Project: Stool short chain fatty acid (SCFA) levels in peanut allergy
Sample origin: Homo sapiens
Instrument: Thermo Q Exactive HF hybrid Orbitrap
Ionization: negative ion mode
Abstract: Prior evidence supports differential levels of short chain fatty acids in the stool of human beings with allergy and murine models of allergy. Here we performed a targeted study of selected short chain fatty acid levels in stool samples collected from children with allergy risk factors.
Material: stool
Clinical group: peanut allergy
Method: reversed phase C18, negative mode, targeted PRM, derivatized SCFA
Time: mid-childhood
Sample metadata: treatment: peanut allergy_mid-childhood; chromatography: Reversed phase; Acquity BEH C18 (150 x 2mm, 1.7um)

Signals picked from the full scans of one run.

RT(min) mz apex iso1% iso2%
6.36 237.8879 1.2e4 - -
6.36 171.8312 1.1e4 - -
6.36 174.9963 1.1e4 - -
6.36 244.9853 8.9e3 - -
6.36 218.9340 8.7e3 - -
6.36 240.0738 1.1e4 - -
6.37 172.0720 1.1e4 - -
6.37 160.8918 1.2e4 - -
6.37 199.0468 1.2e4 - -
6.37 194.9268 1.2e4 - -
6.37 194.0452 1.1e4 - -
6.38 182.8994 1.4e4 - -
6.38 252.9034 1.2e4 - -
6.38 187.0386 1.4e4 - -
6.38 297.1216 1.4e4 - -
6.38 309.8701 1.2e4 - -
6.38 291.0848 1.1e4 - -
6.39 272.0793 2.0e4 - -
6.39 222.0783 1.7e4 - -
6.39 272.1155 1.6e4 - -
6.39 299.1263 1.6e4 - -
6.39 283.1056 1.5e4 - -
6.39 221.0789 1.5e4 - -
6.39 163.0256 1.5e4 - -
6.39 279.1001 1.4e4 - -
6.39 227.0936 1.3e4 - -
6.39 307.1162 1.3e4 - -
6.39 180.0601 1.2e4 - -
6.39 180.0519 1.2e4 - -
6.39 182.0928 1.1e4 - -
6.39 265.9106 2.1e4 - -
6.39 186.0435 1.3e4 - -
6.40 211.0622 1.7e4 - -
6.40 268.0843 1.7e4 - -
6.40 161.0555 1.7e4 - -
6.40 299.0900 1.6e4 - -
6.40 275.1265 1.6e4 - -
6.40 245.0681 1.6e4 - -
6.40 212.9825 1.6e4 - -
6.40 340.1165 1.5e4 - -
6.40 188.0653 1.5e4 - -
6.40 171.0305 1.5e4 - -
6.40 304.1054 1.5e4 - -
6.40 197.0828 1.4e4 - -
6.40 215.0338 1.4e4 - -
6.40 267.1102 1.4e4 - -
6.40 290.1009 1.4e4 - -
6.40 206.0759 1.4e4 - -
6.40 249.0631 1.3e4 - -
6.40 326.1373 1.3e4 - -
6.40 265.1056 1.3e4 - -
6.40 217.0919 1.3e4 - -
6.40 184.0357 1.2e4 - -
6.40 197.0463 1.2e4 - -
6.40 254.0791 1.2e4 - -
6.40 331.1162 1.2e4 - -
6.40 295.0950 1.2e4 - -
6.41 258.1109 1.8e4 - -
6.41 324.1216 1.5e4 - -
6.41 194.0929 1.5e4 - -
6.41 309.1219 1.4e4 - -
6.41 330.1323 1.3e4 - -
6.41 294.8703 1.3e4 - -
6.41 296.0901 1.2e4 - -
6.41 284.1267 1.2e4 - -
6.41 202.0831 1.2e4 - -
6.41 240.9285 1.0e4 - -
6.41 228.0988 1.7e4 - -
6.41 214.1095 1.7e4 - -
6.41 197.0578 1.1e4 - -
6.41 156.0769 1.1e4 - -
6.42 349.9376 1.2e4 - -
6.42 188.0673 1.2e4 - -
6.42 308.1267 1.1e4 - -
6.43 194.0759 1.8e4 - -
6.43 164.8353 1.5e4 - -
6.43 174.9144 1.2e4 - -
6.43 261.1345 1.2e4 - -
6.43 191.9308 2.1e4 - -
6.43 194.9880 1.2e4 - -
6.43 292.8726 1.2e4 - -
6.43 210.9401 1.1e4 - -
6.43 156.8943 1.1e4 - -
6.43 152.9775 9.8e3 - -
6.44 182.9210 2.5e4 - -
6.44 322.8869 1.2e4 - -
6.44 153.9323 1.1e4 - -
6.44 254.9169 9.2e3 - -
6.44 209.9350 1.3e4 - -
6.44 217.9616 1.2e4 - -
6.44 252.9035 1.1e4 - -
6.45 153.8676 8.7e3 - -
6.45 257.9136 1.2e4 - -
6.46 252.9163 1.1e4 - -
6.46 271.9210 1.6e4 - -
6.46 259.8163 1.5e4 - -
6.46 194.9268 1.4e4 - -
6.46 190.8878 1.3e4 - -
6.46 174.9966 1.2e4 - -
6.47 283.1057 1.4e4 - -
6.47 156.0769 1.3e4 - -
6.47 308.0999 1.3e4 - -
6.48 299.1263 2.0e4 - -
6.48 254.0896 2.0e4 - -
6.48 286.0948 1.6e4 - -
6.48 163.0254 1.6e4 - -
6.48 261.0741 1.6e4 - -
6.48 214.1094 1.6e4 - -
6.48 245.1043 1.6e4 - -
6.48 313.1057 1.6e4 - -
6.48 263.0787 1.5e4 - -
6.48 192.0601 1.5e4 - -
6.48 342.1321 1.5e4 - -
6.48 339.1324 1.5e4 - -
6.48 227.0936 1.5e4 - -
6.48 187.0385 1.5e4 - -
6.48 268.1054 1.4e4 - -
6.48 279.0848 1.4e4 - -
6.48 275.1264 1.4e4 - -
6.48 330.1321 1.3e4 - -
6.48 236.1151 1.2e4 - -
6.48 174.0302 2.4e4 - -
6.48 324.1216 2.0e4 - -
6.48 180.0601 1.6e4 - -
6.48 183.0881 1.5e4 - -
6.49 304.1053 1.3e4 - -
6.49 265.8510 1.6e4 - -
6.50 205.0839 1.7e4 - -
6.50 161.0554 1.7e4 - -
6.50 172.0720 1.5e4 - -
6.50 249.0893 1.5e4 - -
6.50 296.0901 1.5e4 - -
6.50 326.1371 1.4e4 - -
6.50 308.1267 1.4e4 - -
6.50 307.1162 1.4e4 - -
6.50 313.1169 1.3e4 - -
6.50 294.8703 1.3e4 - -
6.50 210.0629 1.3e4 - -
6.50 294.1210 1.3e4 - -
6.50 274.1060 2.3e4 - -
6.50 206.1043 2.0e4 - -
6.50 272.1155 2.0e4 - -
6.50 162.0494 2.0e4 - -
6.50 243.0886 2.0e4 - -
6.50 284.1267 1.9e4 - -
6.50 314.1009 1.8e4 - -
6.50 317.1004 1.7e4 - -
6.50 215.0338 1.7e4 - -
6.50 314.1374 1.5e4 - -
6.50 251.9952 1.4e4 - -
6.50 199.0468 1.4e4 - -
6.50 173.0655 1.2e4 - -
6.50 182.0928 1.2e4 - -
6.51 197.0464 1.4e4 - -
6.51 217.0919 1.3e4 - -
6.51 208.9312 2.3e4 - -
6.52 239.0684 2.6e4 - -
6.52 281.1157 2.6e4 - -
6.52 165.0297 2.0e4 - -
6.52 252.0891 1.9e4 - -
6.52 244.0950 1.9e4 - -
6.52 163.0254 1.9e4 - -
6.52 241.0498 1.7e4 - -
6.52 187.0812 1.7e4 - -
6.52 167.0647 1.7e4 - -
6.52 265.0845 1.7e4 - -
6.52 211.0620 1.7e4 - -
6.52 261.0994 1.7e4 - -
6.52 291.0849 1.5e4 - -
6.52 208.0625 1.5e4 - -
6.52 308.1000 1.4e4 - -
6.52 211.0469 1.3e4 - -
6.52 191.0762 1.2e4 - -
6.53 216.8298 1.4e4 - -
6.54 306.9191 1.2e4 - -
6.54 271.9210 1.2e4 - -
6.54 291.8838 1.2e4 - -
6.54 322.8869 1.0e4 - -
6.54 182.9207 2.0e4 - -
6.54 199.0834 1.0e4 - -
6.54 164.8353 1.4e4 - -
6.54 331.9325 1.1e4 - -
6.54 160.8918 1.1e4 - -
6.55 308.1268 1.3e4 - -
6.55 180.0520 1.1e4 - -
6.55 237.8879 9.5e3 - -
6.55 309.1220 1.3e4 - -
6.55 243.9468 1.1e4 - -
6.55 313.1059 1.1e4 - -
6.56 252.9163 1.3e4 - -
6.56 159.8930 1.3e4 - -
6.56 156.0769 1.1e4 - -
6.57 365.8838 2.8e4 - -
6.57 220.1466 1.7e4 - -
6.57 228.9633 1.5e4 - -
6.57 349.9376 1.3e4 - -
6.58 241.0104 1.5e4 - -
6.58 203.8439 1.7e4 - -
6.58 309.8702 1.2e4 - -
6.58 267.8481 1.2e4 - -
6.58 259.8162 1.4e4 - -
6.58 225.0549 1.1e4 - -
6.58 291.0849 1.1e4 - -
6.58 174.9964 1.1e4 - -
6.59 154.8976 1.7e4 - -
6.59 257.9136 1.2e4 - -
6.59 250.8875 1.0e4 - -
6.59 176.9514 9.4e3 - -
6.59 187.8730 9.2e3 - -
6.59 309.8566 1.1e4 - -
6.59 172.8671 9.6e3 - -
6.59 187.9282 9.3e3 - -
6.60 174.9142 1.1e4 - -
6.61 171.8315 1.3e4 - -
6.61 156.8943 1.2e4 - -
6.61 189.9233 1.2e4 - -
6.61 190.8878 1.2e4 - -
6.61 235.0947 2.2e4 - -
6.61 310.1060 2.2e4 - -
6.61 188.0653 2.0e4 - -
6.61 324.1216 1.9e4 - -
6.61 151.0252 1.9e4 - -
6.61 156.0770 1.8e4 - -
6.61 288.1216 1.8e4 - -
6.61 293.1005 1.8e4 - -
6.61 209.1039 1.8e4 - -
6.61 172.0704 1.7e4 - -
6.61 213.0628 1.7e4 - -
6.61 211.0622 1.7e4 - -
6.61 208.0625 1.7e4 - -
6.61 171.0305 1.7e4 - -
6.61 283.1059 1.7e4 - -
6.61 167.0647 1.6e4 - -
6.61 221.0789 1.6e4 - -
6.61 313.1169 1.6e4 - -
6.61 249.0894 1.6e4 - -
6.61 295.1059 1.6e4 - -
6.61 339.1324 1.6e4 - -
6.61 245.0681 1.6e4 - -
6.61 330.1322 1.6e4 - -
6.61 236.1151 1.5e4 - -
6.61 308.1268 1.5e4 - -
6.61 242.0789 1.5e4 - -
6.61 249.0630 1.5e4 - -
6.61 202.1093 1.4e4 - -
6.61 199.0835 1.3e4 - -
6.61 279.1104 1.3e4 - -
6.61 205.1090 1.2e4 - -
6.62 254.0896 1.8e4 - -
6.62 163.0255 1.7e4 - -
6.62 314.1010 1.6e4 - -
6.62 267.1102 1.6e4 - -
6.62 241.0498 1.6e4 - -
6.62 325.1168 1.5e4 - -
6.62 209.9264 1.4e4 - -
6.62 206.0759 1.4e4 - -
6.62 226.1096 1.3e4 - -
6.62 172.0720 1.2e4 - -
6.62 214.1094 1.7e4 - -
6.62 279.1001 1.6e4 - -
6.62 180.0519 1.6e4 - -
6.62 182.8994 1.5e4 - -
6.62 295.0950 1.4e4 - -
6.62 187.0385 1.4e4 - -
6.63 248.8999 1.8e4 - -
6.63 160.8918 1.3e4 - -
6.64 211.0389 1.9e4 - -
6.64 191.9311 1.9e4 - -
6.64 252.0891 1.7e4 - -
6.64 261.0994 1.6e4 - -
6.64 195.0671 1.4e4 - -
6.64 194.9880 1.0e4 - -
6.64 272.0902 2.0e4 - -
6.64 286.0948 1.7e4 - -
6.64 275.1264 1.7e4 - -
6.64 240.1001 1.7e4 - -
6.64 161.0546 1.6e4 - -
6.64 227.0936 1.5e4 - -
6.64 321.1218 1.4e4 - -
6.64 216.8298 1.4e4 - -
6.65 159.8930 1.2e4 - -
6.66 353.8962 2.8e4 - -
6.66 261.8510 2.7e4 - -
6.66 257.9136 1.2e4 - -
6.66 216.0128 1.5e4 - -
6.66 227.7934 1.1e4 - -
6.67 199.0388 1.6e4 - -
6.67 264.1004 1.5e4 - -
6.67 309.8702 1.2e4 - -
6.67 210.9401 1.1e4 - -
6.67 235.8616 9.7e3 - -
6.67 246.0632 1.9e4 - -
6.67 319.1161 1.8e4 - -
6.67 309.1219 1.5e4 - -
6.68 208.9341 3.3e4 - -
6.68 216.9368 2.3e4 - -
6.68 170.8701 1.6e4 - -
6.68 254.1159 1.1e4 - -
6.68 201.8016 2.1e4 - -
6.68 152.9774 1.2e4 - -
6.68 331.9326 9.8e3 - -
6.69 258.1109 1.6e4 - -
6.69 268.0842 1.4e4 - -
6.69 212.9825 1.4e4 - -
6.69 251.9952 1.4e4 - -
6.69 492.1814 2.5e4 - -
6.70 266.1161 1.7e4 - -
6.70 328.9039 1.4e4 - -
6.70 181.9757 9.7e3 - -
6.70 187.9282 1.3e4 - -
6.70 156.8944 1.2e4 - -
6.70 237.8878 1.1e4 - -
6.70 259.8162 1.5e4 - -
6.71 174.9967 1.2e4 - -
6.72 221.0789 1.6e4 - -
6.72 233.9845 1.6e4 - -
6.72 225.0780 1.2e4 - -
6.73 172.9405 9.3e3 - -
6.73 216.9091 8.7e3 - -
6.73 180.0601 1.5e4 - -
6.73 216.0128 1.4e4 - -
6.73 172.0711 1.4e4 - -
6.73 242.0789 1.3e4 - -
6.73 317.1005 1.2e4 - -
6.73 243.9468 1.2e4 - -
6.73 187.0386 1.2e4 - -
6.74 313.1058 1.7e4 - -
6.74 305.1005 1.7e4 - -
6.74 153.0490 1.5e4 - -
6.74 227.0936 1.5e4 - -
6.74 306.9192 1.4e4 - -
6.74 286.0947 1.4e4 - -
6.74 291.0849 1.4e4 - -
6.75 156.9149 1.7e4 - -
6.75 212.9825 1.5e4 - -
6.75 195.0671 1.3e4 - -
6.75 209.0790 1.2e4 - -
6.75 215.0338 1.2e4 - -
6.76 339.1324 1.3e4 - -
6.76 275.9061 1.8e4 - -
6.76 290.0897 1.8e4 - -
6.76 178.0808 1.8e4 - -
6.76 314.1374 1.7e4 - -
6.76 307.1162 1.7e4 - -
6.76 351.1326 1.6e4 - -
6.76 254.0791 1.6e4 - -
6.76 272.0902 1.6e4 - -
6.76 283.1056 1.5e4 - -
6.76 199.0387 1.5e4 - -
6.76 240.0737 1.5e4 - -
6.76 304.1164 1.4e4 - -
6.76 225.0549 1.4e4 - -
6.76 313.1169 1.3e4 - -
6.76 263.0788 1.3e4 - -
6.76 221.0789 1.3e4 - -
6.76 192.0602 1.3e4 - -
6.76 195.0599 1.1e4 - -
6.77 211.0623 1.7e4 - -
6.77 228.0987 1.2e4 - -
6.77 160.8918 9.9e3 - -
6.77 275.1264 1.4e4 - -
6.77 342.1322 1.4e4 - -
6.77 172.0720 1.3e4 - -
6.77 180.0519 1.2e4 - -
6.78 211.0465 1.6e4 - -
6.78 304.1053 1.2e4 - -
6.78 172.9406 1.1e4 - -
6.78 156.8942 1.1e4 - -
6.79 167.0647 1.4e4 - -
6.79 259.8162 1.3e4 - -
6.79 265.0845 1.8e4 - -
6.79 330.1322 1.3e4 - -
6.79 292.8725 1.0e4 - -
6.79 229.9370 1.4e4 - -
6.79 291.8838 1.2e4 - -
6.79 240.9286 1.1e4 - -
6.80 171.8314 1.6e4 - -
6.80 203.8439 1.4e4 - -
6.80 189.9233 1.2e4 - -
6.80 187.8730 1.0e4 - -
6.80 176.9513 9.6e3 - -
6.80 235.9905 9.6e3 - -
6.80 252.9034 1.3e4 - -
6.80 244.1203 1.3e4 - -
6.81 247.9236 2.1e4 - -
6.81 154.9227 1.7e4 - -
6.81 307.8906 1.2e4 - -
6.82 156.0769 1.3e4 - -
6.82 228.0989 1.2e4 - -
6.82 195.0671 1.2e4 - -
6.82 159.8930 1.0e4 - -
6.82 337.1172 1.0e4 - -
6.83 286.0949 1.4e4 - -
6.83 249.0894 1.4e4 - -
6.83 304.1054 1.3e4 - -
6.83 163.9405 1.3e4 - -
6.83 174.9144 1.2e4 - -
6.83 264.9345 1.2e4 - -
6.83 167.8359 3.9e4 - -
6.83 234.0520 2.7e4 - -
